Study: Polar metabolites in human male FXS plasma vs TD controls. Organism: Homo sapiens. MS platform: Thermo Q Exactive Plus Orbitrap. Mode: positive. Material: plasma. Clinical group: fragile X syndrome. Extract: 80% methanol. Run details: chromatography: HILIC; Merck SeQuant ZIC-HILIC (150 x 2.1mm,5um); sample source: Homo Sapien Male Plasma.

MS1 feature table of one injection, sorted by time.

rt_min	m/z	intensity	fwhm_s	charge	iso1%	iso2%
7.56	176.128	6.7e4	11	-	-	-
7.56	183.076	5.6e4	16	-	-	-
7.56	188.071	5.4e4	14	-	-	-
7.58	214.099	2.9e5	19	-	-	-
7.58	248.112	2.3e5	11	-	-	-
7.58	130.050	2.0e5	21	-	-	-
7.58	274.091	1.9e5	11	-	-	-
7.58	167.081	1.6e5	53	-	-	-
7.58	158.981	1.1e5	16	-	-	-
7.58	215.094	1.1e5	21	-	-	-
7.58	151.061	7.9e4	29	-	-	-
7.58	157.061	6.7e4	9	-	-	-
7.58	192.087	6.3e4	14	-	-	-
7.60	188.103	5.4e5	14	-	-	-
7.60	194.084	5.1e5	40	-	-	-
7.60	252.107	4.8e5	10	-	-	-
7.60	282.118	3.4e5	13	-	-	-
7.60	137.046	2.9e5	19	-	-	-
7.60	234.097	2.0e5	11	-	-	-
7.60	118.091	1.5e5	37	-	-	-
7.60	198.076	9.3e4	20	-	-	-
7.60	94.065	7.8e4	27	-	-	-
7.60	230.186	7.3e4	11	-	-	-
7.60	333.168	7.1e4	9	-	-	-
7.60	142.050	7.0e4	34	-	-	-
7.60	479.191	6.2e4	16	-	-	-
7.60	154.050	5.8e4	10	-	-	-
7.60	175.086	5.5e4	20	-	-	-
7.60	178.072	5.4e4	23	-	-	-
7.60	71.061	4.8e4	11	-	-	-
7.63	204.123	1.7e5	14	-	-	-
7.63	216.086	1.6e5	17	-	-	-
7.63	263.123	1.3e5	13	-	-	-
7.63	154.086	8.9e4	34	-	-	-
7.63	179.081	7.9e4	23	-	-	-
7.63	114.128	5.6e4	13	-	-	-
7.63	112.040	5.1e4	13	-	-	-
7.65	159.076	3.4e5	11	-	-	-
7.65	187.108	2.3e5	33	-	-	-
7.65	165.102	2.1e5	77	-	-	-
7.65	140.082	1.5e5	50	-	-	-
7.65	277.061	1.5e5	21	-	-	-
7.65	316.189	1.4e5	16	-	-	-
7.65	118.090	1.3e5	11	-	-	-
7.65	175.144	1.3e5	31	-	-	-
7.65	160.060	1.2e5	21	-	-	-
7.65	212.212	1.2e5	27	-	-	-
7.65	520.508	1.2e5	20	-	-	-
7.65	189.087	9.6e4	24	-	-	-
7.65	210.112	7.8e4	27	-	-	-
7.65	247.140	7.5e4	9	-	-	-
7.65	116.090	6.6e4	21	-	-	-
7.65	153.121	6.5e4	24	-	-	-
7.65	292.035	5.8e4	9	-	-	-
7.65	147.149	5.7e4	7	-	-	-
7.68	177.087	3.2e5	10	-	-	-
7.68	72.045	1.9e5	16	-	-	-
7.68	155.081	1.8e5	47	-	-	-
7.68	80.948	1.8e5	29	-	-	-
7.68	118.082	1.4e5	24	-	-	-
7.68	428.275	1.1e5	11	-	-	-
7.68	128.082	9.4e4	27	-	-	-
7.68	114.078	7.2e4	29	-	-	-
7.68	196.144	6.4e4	9	-	-	-
7.70	85.076	3.1e5	68	-	-	-
7.70	100.076	2.7e5	31	-	-	-
7.70	157.133	1.8e5	75	-	-	-
7.70	310.114	1.2e5	16	-	-	-
7.70	416.373	1.1e5	19	-	-	-
7.70	296.020	1.0e5	7	-	-	-
7.70	191.081	1.0e5	30	-	-	-
7.70	334.979	9.5e4	14	-	-	-
7.70	112.095	9.4e4	33	-	-	-
7.72	332.982	1.2e5	14	-	-	-
7.75	217.118	2.2e5	11	-	-	-
7.75	82.066	7.6e4	33	-	-	-
7.77	176.118	2.8e5	29	-	-	-
7.77	124.079	2.7e5	11	-	-	-
7.77	301.001	2.2e5	18	-	-	-
7.77	318.987	1.7e5	13	-	-	-
7.77	198.043	1.5e5	9	-	-	-
7.77	199.056	1.3e5	10	-	-	-
7.77	73.085	1.2e5	43	-	-	-
7.77	77.071	8.1e4	7	-	-	-
7.77	206.128	7.9e4	11	-	-	-
7.77	186.160	7.2e4	30	-	-	-
7.79	156.071	5.2e5	18	-	-	-
7.79	144.982	3.6e5	43	-	-	-
7.79	158.128	3.6e5	43	-	-	-
7.79	150.077	2.5e5	48	-	-	-
7.79	252.048	2.3e5	16	-	-	-
7.79	151.086	2.2e5	36	-	-	-
7.79	202.107	2.2e5	11	-	-	-
7.79	183.113	2.0e5	70	-	-	-
7.79	164.029	9.7e4	10	-	-	-
7.82	299.002	3.3e5	16	-	-	-
7.82	962.719	2.0e5	18	-	-	-
7.82	153.102	1.9e5	143	-	-	-
7.82	166.086	1.8e5	26	-	-	-
7.82	136.087	1.5e5	24	-	-	-
